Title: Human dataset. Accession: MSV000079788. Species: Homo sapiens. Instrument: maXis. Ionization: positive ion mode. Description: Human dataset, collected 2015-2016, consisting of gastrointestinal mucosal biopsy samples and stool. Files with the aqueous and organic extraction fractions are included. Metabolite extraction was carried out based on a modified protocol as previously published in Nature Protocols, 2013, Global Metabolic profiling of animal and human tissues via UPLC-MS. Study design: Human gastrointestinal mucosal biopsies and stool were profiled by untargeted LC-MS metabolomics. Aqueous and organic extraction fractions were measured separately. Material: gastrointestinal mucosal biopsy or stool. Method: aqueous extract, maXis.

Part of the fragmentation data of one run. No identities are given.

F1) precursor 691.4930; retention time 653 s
#1 168.110	10
#2 173.011	11
#3 184.071	16
#4 184.890	19
#5 225.023	12
#6 228.847	13
#7 312.847	12
#8 368.894	10
#9 405.862	10
#10 465.150	11
#11 504.279	11
#12 510.880	10
#13 632.459	11
#14 691.498	100

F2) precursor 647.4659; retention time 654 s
#1 160.991	6
#2 184.077	7
#3 274.118	7
#4 278.863	8
#5 301.142	12
#6 320.270	7
#7 327.226	6
#8 412.722	6
#9 419.778	6
#10 421.776	6
#11 434.986	6
#12 518.098	6
#13 645.452	9
#14 647.468	100

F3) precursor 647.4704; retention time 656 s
#1 144.085	10
#2 157.006	9
#3 199.018	9
#4 263.874	9
#5 263.971	10
#6 308.269	9
#7 337.208	10
#8 353.998	12
#9 372.085	8
#10 435.252	10
#11 457.432	8
#12 499.945	10
#13 645.025	11
#14 647.471	100

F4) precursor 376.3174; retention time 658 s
#1 133.103	10
#2 149.015	10
#3 174.986	10
#4 177.000	10
#5 178.040	10
#6 179.036	9
#7 220.888	9
#8 221.083	10
#9 226.008	10
#10 282.235	9
#11 334.170	15
#12 335.163	16
#13 352.194	13
#14 376.317	100

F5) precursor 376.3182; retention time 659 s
#1 167.013	39
#2 175.893	16
#3 185.008	17
#4 186.985	17
#5 189.004	21
#6 200.994	35
#7 201.925	16
#8 285.161	16
#9 292.852	20
#10 334.165	27
#11 335.170	28
#12 336.167	21
#13 358.353	17
#14 376.319	100

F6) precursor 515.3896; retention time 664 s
#1 130.075	4
#2 136.063	7
#3 149.134	4
#4 195.000	4
#5 198.186	4
#6 231.047	5
#7 240.071	6
#8 249.186	5
#9 291.123	5
#10 332.918	4
#11 339.152	4
#12 354.997	5
#13 443.171	4
#14 515.393	100

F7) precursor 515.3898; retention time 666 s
#1 151.073	8
#2 195.992	9
#3 197.012	9
#4 220.221	9
#5 229.969	11
#6 259.065	8
#7 297.185	7
#8 344.322	8
#9 369.287	8
#10 375.748	8
#11 436.912	8
#12 468.956	8
#13 482.181	9
#14 515.391	100

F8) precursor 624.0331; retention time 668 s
#1 331.955	2
#2 351.960	2
#3 393.969	3
#4 413.978	4
#5 415.972	2
#6 455.987	4
#7 457.983	1
#8 475.993	2
#9 477.990	6
#10 540.006	13
#11 541.006	3
#12 558.017	4
#13 622.030	100
#14 624.034	3

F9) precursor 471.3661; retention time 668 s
#1 155.003	5
#2 220.862	5
#3 238.980	5
#4 242.068	7
#5 251.047	10
#6 265.054	6
#7 304.799	6
#8 307.111	6
#9 309.138	6
#10 341.249	5
#11 348.945	6
#12 372.683	7
#13 465.828	5
#14 471.366	100

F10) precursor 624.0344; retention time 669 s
#1 331.952	2
#2 351.961	1
#3 393.970	3
#4 413.977	3
#5 415.973	2
#6 455.985	3
#7 457.986	1
#8 475.993	5
#9 477.990	7
#10 540.005	15
#11 541.010	2
#12 558.016	3
#13 622.030	100
#14 624.033	3

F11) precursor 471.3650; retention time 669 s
#1 107.082	13
#2 139.008	13
#3 252.943	12
#4 272.926	13
#5 278.939	14
#6 293.979	14
#7 307.103	19
#8 326.152	16
#9 331.205	16
#10 336.985	12
#11 399.063	12
#12 414.902	13
#13 469.311	19
#14 471.366	100

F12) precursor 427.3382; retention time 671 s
#1 80.028	16
#2 131.088	15
#3 132.100	13
#4 145.021	16
#5 162.949	14
#6 165.003	21
#7 184.068	14
#8 203.057	13
#9 230.965	14
#10 321.206	15
#11 341.224	12
#12 362.099	13
#13 408.384	12
#14 427.339	100

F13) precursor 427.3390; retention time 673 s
#1 93.089	9
#2 117.956	9
#3 146.989	8
#4 162.989	9
#5 168.961	9
#6 183.064	8
#7 188.076	9
#8 195.931	8
#9 215.904	9
#10 240.231	8
#11 245.796	8
#12 266.866	14
#13 289.254	9
#14 427.337	100

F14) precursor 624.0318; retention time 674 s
#1 289.943	1
#2 329.957	1
#3 331.953	2
#4 351.958	1
#5 393.970	4
#6 413.977	2
#7 415.971	2
#8 455.988	2
#9 475.994	3
#10 477.990	6
#11 540.004	13
#12 558.018	4
#13 622.029	100
#14 624.033	2

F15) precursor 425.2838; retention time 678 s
#1 91.119	10
#2 97.100	11
#3 116.983	10
#4 215.889	14
#5 269.220	10
#6 271.177	11
#7 295.192	12
#8 313.204	20
#9 332.223	13
#10 335.237	14
#11 346.186	17
#12 377.338	10
#13 414.769	10
#14 425.282	100

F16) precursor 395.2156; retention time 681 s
#1 158.993	91
#2 170.993	68
#3 173.007	88
#4 174.990	97
#5 176.982	47
#6 177.004	40
#7 181.050	44
#8 184.983	45
#9 185.007	69
#10 189.004	100
#11 198.998	38
#12 199.024	42
#13 313.165	57
#14 331.174	38

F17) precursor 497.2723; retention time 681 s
#1 142.940	16
#2 216.893	15
#3 251.915	13
#4 254.923	13
#5 274.948	14
#6 296.968	19
#7 297.979	12
#8 324.992	15
#9 326.012	13
#10 326.997	13
#11 332.990	15
#12 398.082	12
#13 441.213	32
#14 497.273	100

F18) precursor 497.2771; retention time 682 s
#1 183.055	20
#2 184.071	16
#3 196.920	18
#4 226.905	17
#5 233.898	20
#6 240.922	15
#7 282.955	17
#8 283.950	15
#9 323.001	16
#10 324.999	17
#11 334.984	15
#12 441.217	27
#13 442.217	16
#14 497.284	100

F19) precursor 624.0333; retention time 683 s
#1 245.938	2
#2 331.954	2
#3 393.969	4
#4 413.977	3
#5 415.972	2
#6 455.988	4
#7 457.985	2
#8 475.991	4
#9 477.990	6
#10 540.006	12
#11 541.009	2
#12 558.013	4
#13 622.028	100
#14 624.031	3

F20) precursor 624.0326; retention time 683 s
#1 269.938	1
#2 289.944	2
#3 311.945	1
#4 331.954	2
#5 393.969	3
#6 413.976	2
#7 455.988	2
#8 475.993	3
#9 477.988	5
#10 540.005	14
#11 541.010	2
#12 558.015	5
#13 622.029	100
#14 624.030	3

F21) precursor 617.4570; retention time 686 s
#1 181.953	8
#2 210.122	9
#3 287.992	8
#4 335.206	10
#5 393.971	19
#6 475.992	11
#7 477.985	8
#8 478.987	9
#9 487.669	9
#10 519.263	10
#11 540.002	35
#12 540.058	9
#13 558.014	19
#14 617.456	100

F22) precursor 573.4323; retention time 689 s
#1 196.029	9
#2 217.082	8
#3 226.220	8
#4 239.951	11
#5 247.201	9
#6 268.979	12
#7 273.972	8
#8 332.929	9
#9 336.744	8
#10 388.351	9
#11 407.662	10
#12 419.762	8
#13 493.870	9
#14 573.432	100

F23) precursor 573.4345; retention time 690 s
#1 98.986	11
#2 144.123	11
#3 172.992	14
#4 219.208	11
#5 224.201	12
#6 268.117	12
#7 278.107	12
#8 314.209	13
#9 350.971	11
#10 385.181	14
#11 460.255	11
#12 475.150	12
#13 520.685	13
#14 573.428	100

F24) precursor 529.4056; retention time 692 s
#1 179.111	4
#2 184.078	5
#3 187.962	6
#4 213.977	5
#5 250.115	5
#6 250.176	7
#7 285.692	5
#8 313.171	5
#9 322.198	5
#10 363.171	4
#11 369.150	4
#12 400.768	4
#13 412.016	5
#14 529.406	100

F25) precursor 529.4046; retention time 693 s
#1 150.124	9
#2 237.004	9
#3 295.190	9
#4 307.948	9
#5 310.762	9
#6 342.194	10
#7 345.230	8
#8 423.935	9
#9 432.114	10
#10 484.388	8
#11 490.334	11
#12 496.303	10
#13 502.664	9
#14 529.404	100

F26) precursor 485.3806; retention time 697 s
#1 101.070	15
#2 152.842	12
#3 172.995	9
#4 176.899	9
#5 238.101	10
#6 247.954	10
#7 263.044	9
#8 293.792	11
#9 327.223	9
#10 358.891	9
#11 360.720	10
#12 363.720	10
#13 412.315	10
#14 485.381	100

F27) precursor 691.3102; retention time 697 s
#1 102.057	9
#2 129.102	10
#3 184.080	11
#4 193.134	12
#5 308.105	10
#6 315.186	10
#7 327.227	14
#8 332.113	10
#9 339.947	9
#10 394.083	9
#11 411.052	9
#12 424.168	9
#13 505.691	9
#14 691.310	100

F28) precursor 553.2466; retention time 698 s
#1 147.047	6
#2 158.969	4
#3 177.115	4
#4 189.097	5
#5 193.001	5
#6 217.032	5
#7 278.156	4
#8 330.991	4
#9 349.167	4
#10 445.475	5
#11 479.013	5
#12 497.284	6
#13 551.353	4
#14 553.245	100

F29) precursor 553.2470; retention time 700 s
#1 162.984	7
#2 272.916	7
#3 293.182	9
#4 297.853	7
#5 301.211	7
#6 341.301	10
#7 374.873	7
#8 409.856	6
#9 425.179	7
#10 439.129	7
#11 497.292	7
#12 521.733	7
#13 525.043	7
#14 553.248	100

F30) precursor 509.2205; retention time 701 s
#1 146.067	1
#2 147.047	2
#3 187.039	1
#4 190.900	1
#5 280.300	1
#6 301.152	1
#7 367.052	1
#8 393.772	2
#9 433.229	1
#10 453.893	2
#11 462.030	1
#12 485.806	2
#13 506.410	2
#14 509.221	100

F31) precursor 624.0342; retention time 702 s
#1 291.939	2
#2 331.954	1
#3 351.961	2
#4 393.970	4
#5 413.974	2
#6 415.972	3
#7 455.986	2
#8 475.993	3
#9 477.987	6
#10 540.006	12
#11 541.009	2
#12 558.017	4
#13 622.029	100
#14 624.032	3

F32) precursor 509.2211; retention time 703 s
#1 75.087	1
#2 155.034	1
#3 158.136	1
#4 174.000	1
#5 204.024	1
#6 240.940	1
#7 265.918	1
#8 279.158	1
#9 299.131	1
#10 300.101	1
#11 357.127	1
#12 361.241	1
#13 507.301	1
#14 509.220	100

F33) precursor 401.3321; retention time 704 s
#1 95.081	14
#2 115.958	20
#3 135.112	19
#4 145.098	15
#5 157.097	18
#6 159.109	13
#7 163.105	14
#8 171.113	20
#9 173.129	17
#10 175.108	26
#11 185.127	18
#12 365.309	19
#13 383.322	20
#14 401.331	100

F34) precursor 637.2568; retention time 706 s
#1 147.105	8
#2 239.028	4
#3 295.089	5
#4 336.999	44
#5 338.006	7
#6 393.056	39
#7 394.060	7
#8 469.082	6
#9 525.141	37
#10 526.144	15
#11 581.199	100
#12 582.202	46
#13 583.201	9
#14 637.258	28

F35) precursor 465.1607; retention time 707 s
#1 99.070	5
#2 129.006	6
#3 147.038	6
#4 165.078	6
#5 170.980	9
#6 177.083	6
#7 189.083	5
#8 283.251	5
#9 294.950	6
#10 303.969	5
#11 313.810	6
#12 336.009	6
#13 383.092	7
#14 465.161	100

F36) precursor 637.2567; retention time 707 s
#1 147.105	13
#2 239.029	7
#3 295.086	6
#4 336.997	46
#5 338.004	7
#6 393.056	44
#7 394.057	11
#8 469.081	7
#9 525.139	47
#10 526.142	14
#11 581.198	100
#12 582.201	34
#13 583.203	8
#14 637.256	29

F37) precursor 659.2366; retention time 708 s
#1 125.021	2
#2 178.988	2
#3 227.199	3
#4 346.176	2
#5 354.977	2
#6 461.086	2
#7 515.339	2
#8 526.138	2
#9 558.828	2
#10 561.547	2
#11 583.209	3
#12 629.440	2
#13 640.867	3
#14 659.236	100

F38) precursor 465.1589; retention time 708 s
#1 150.971	5
#2 158.995	5
#3 166.098	5
#4 170.985	5
#5 206.891	5
#6 222.022	5
#7 231.032	5
#8 285.217	7
#9 289.229	5
#10 311.798	5
#11 345.197	7
#12 354.285	5
#13 362.969	5
#14 465.160	100

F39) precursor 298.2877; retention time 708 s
#1 111.070	13
#2 115.958	22
#3 116.957	15
#4 135.956	13
#5 151.098	12
#6 186.873	14
#7 190.852	12
#8 215.875	15
#9 217.878	14
#10 233.880	19
#11 235.875	16
#12 280.270	19
#13 283.153	13
#14 298.288	100

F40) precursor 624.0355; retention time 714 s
#1 331.954	2
#2 351.961	1
#3 393.970	4
#4 413.976	3
#5 415.972	2
#6 455.988	3
#7 457.981	2
#8 475.992	3
#9 477.989	5
#10 540.006	14
#11 541.010	2
#12 558.017	4
#13 622.029	100
#14 624.032	3

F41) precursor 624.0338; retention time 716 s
#1 269.936	1
#2 331.954	2
#3 351.958	2
#4 393.970	3
#5 413.976	2
#6 415.972	3
#7 455.987	4
#8 475.992	3
#9 477.987	6
#10 540.006	13
#11 541.007	2
#12 558.016	4
#13 622.029	100
#14 624.029	3

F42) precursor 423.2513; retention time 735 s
#1 158.995	100
#2 160.988	26
#3 169.026	34
#4 170.993	48
#5 173.011	58
#6 174.990	33
#7 184.984	50
#8 185.011	41
#9 187.003	43
#10 187.030	25
#11 189.004	65
#12 341.196	38
#13 359.202	31
#14 377.222	26

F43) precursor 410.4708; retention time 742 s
#1 125.133	7
#2 168.987	7
#3 172.003	8
#4 184.073	16
#5 185.008	11
#6 185.060	7
#7 199.000	7
#8 219.219	8
#9 224.111	8
#10 242.285	8
#11 297.123	8
#12 314.727	7
#13 327.198	8
#14 410.470	100

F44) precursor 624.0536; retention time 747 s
#1 289.953	1
#2 331.964	2
#3 393.983	2
#4 413.990	2
#5 415.984	2
#6 456.000	2
#7 476.009	3
#8 478.005	5
#9 540.023	11
#10 541.024	2
#11 558.033	5
#12 559.038	2
#13 622.049	100
#14 624.052	3

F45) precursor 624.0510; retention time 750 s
#1 289.952	1
#2 331.966	1
#3 393.984	3
#4 413.989	2
#5 415.986	2
#6 456.000	3
#7 457.998	1
#8 476.007	3
#9 478.004	5
#10 540.023	12
#11 541.023	2
#12 558.033	5
#13 622.048	100
#14 624.053	3

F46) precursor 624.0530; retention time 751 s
#1 290.934	1
#2 331.965	2
#3 393.984	4
#4 413.991	2
#5 415.987	2
#6 456.002	3
#7 476.009	3
#8 478.005	6
#9 479.003	1
#10 540.023	12
#11 541.021	2
#12 558.034	5
#13 622.050	100
#14 624.050	3

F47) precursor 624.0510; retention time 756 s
#1 290.935	1
#2 331.964	2
#3 351.970	2
#4 393.982	3
#5 413.990	2
#6 415.984	3
#7 456.003	3
#8 476.006	3
#9 478.003	6
#10 540.021	13
#11 541.022	2
#12 558.031	4
#13 622.047	100
#14 624.052	2

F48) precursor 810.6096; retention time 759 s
#1 146.982	8
#2 184.076	100
#3 185.079	7
#4 207.999	16
#5 208.130	5
#6 603.544	5
#7 605.561	5
#8 625.532	12
#9 628.542	5
#10 749.518	14
#11 750.529	5
#12 751.530	6
#13 808.586	5
#14 810.610	23

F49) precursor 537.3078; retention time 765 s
#1 120.987	6
#2 227.061	6
#3 242.922	5
#4 264.264	10
#5 268.951	6
#6 282.279	6
#7 282.959	7
#8 309.135	6
#9 336.325	6
#10 386.751	5
#11 479.092	5
#12 519.968	5
#13 535.319	9
#14 537.310	100

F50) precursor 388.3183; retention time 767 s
#1 59.090	6
#2 95.086	5
#3 101.080	6
#4 105.074	6
#5 111.043	6
#6 121.031	12
#7 149.023	100
#8 151.151	5
#9 175.143	6
#10 200.868	6
#11 255.914	6
#12 260.068	5
#13 274.126	6
#14 306.840	6

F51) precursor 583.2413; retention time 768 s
#1 105.067	2
#2 151.146	2
#3 184.070	2
#4 189.091	2
#5 241.910	2
#6 250.754	1
#7 273.962	2
#8 294.201	1
#9 302.147	2
#10 331.389	1
#11 364.270	2
#12 509.915	1
#13 558.015	2
#14 583.238	100

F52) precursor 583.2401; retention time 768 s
#1 180.017	2
#2 183.062	2
#3 190.914	2
#4 243.130	2
#5 300.984	2
#6 323.927	2
#7 393.780	2
#8 413.270	2
#9 493.685	2
#10 514.364	2
#11 533.095	2
#12 579.648	2
#13 581.372	2
#14 583.240	100

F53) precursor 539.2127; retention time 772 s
#1 139.113	2
#2 158.964	2
#3 163.007	2
#4 182.055	2
#5 190.105	2
#6 264.269	8
#7 265.267	3
#8 327.194	2
#9 333.194	2
#10 355.040	2
#11 440.752	2
#12 460.144	2
#13 461.403	2
#14 539.213	100

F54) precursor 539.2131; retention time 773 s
#1 102.092	6
#2 209.083	6
#3 263.128	8
#4 264.269	9
#5 265.261	6
#6 333.731	6
#7 351.262	6
#8 389.072	6
#9 392.739	6
#10 398.088	6
#11 412.730	6
#12 471.197	6
#13 536.325	7
#14 539.212	100

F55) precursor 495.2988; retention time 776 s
#1 184.890	10
#2 230.072	9
#3 238.223	11
#4 262.942	11
#5 332.193	9
#6 347.932	9
#7 356.276	10
#8 365.257	9
#9 396.930	9
#10 426.727	10
#11 492.988	9
#12 493.109	9
#13 493.319	9
#14 495.299	100

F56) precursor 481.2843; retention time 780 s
#1 158.980	9
#2 183.024	8
#3 184.890	8
#4 185.044	8
#5 199.147	8
#6 252.925	9
#7 300.974	7
#8 319.251	10
#9 330.323	7
#10 403.084	7
#11 442.252	8
#12 443.276	7
#13 448.241	9
#14 481.282	100

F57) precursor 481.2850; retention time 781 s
#1 144.074	11
#2 183.097	11
#3 184.907	11
#4 199.003	10
#5 251.054	12
#6 268.135	10
#7 279.229	10
#8 293.139	11
#9 308.298	15
#10 318.251	10
#11 377.238	14
#12 378.242	11
#13 435.212	11
#14 481.283	100

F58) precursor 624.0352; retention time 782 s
#1 289.947	2
#2 331.952	2
#3 351.958	2
#4 393.973	4
#5 413.978	4
#6 415.973	2
#7 455.990	5
#8 475.994	5
#9 477.990	6
#10 540.007	15
#11 541.011	2
#12 558.018	5
#13 622.032	100
#14 624.034	4

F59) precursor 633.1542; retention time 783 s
#1 124.093	10
#2 158.047	11
#3 166.168	11
#4 225.040	13
#5 264.279	13
#6 268.995	12
#7 284.811	10
#8 299.063	11
#9 300.064	19
#10 302.053	10
#11 356.070	12
#12 357.077	12
#13 358.068	17
#14 633.151	100

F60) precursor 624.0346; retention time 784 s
#1 289.943	2
#2 331.956	2
#3 351.960	2
#4 393.970	3
#5 413.978	3
#6 415.975	2
#7 455.987	4
#8 475.994	2
#9 477.993	6
#10 478.991	2
#11 540.008	14
#12 558.018	5
#13 622.033	100
#14 624.035	2
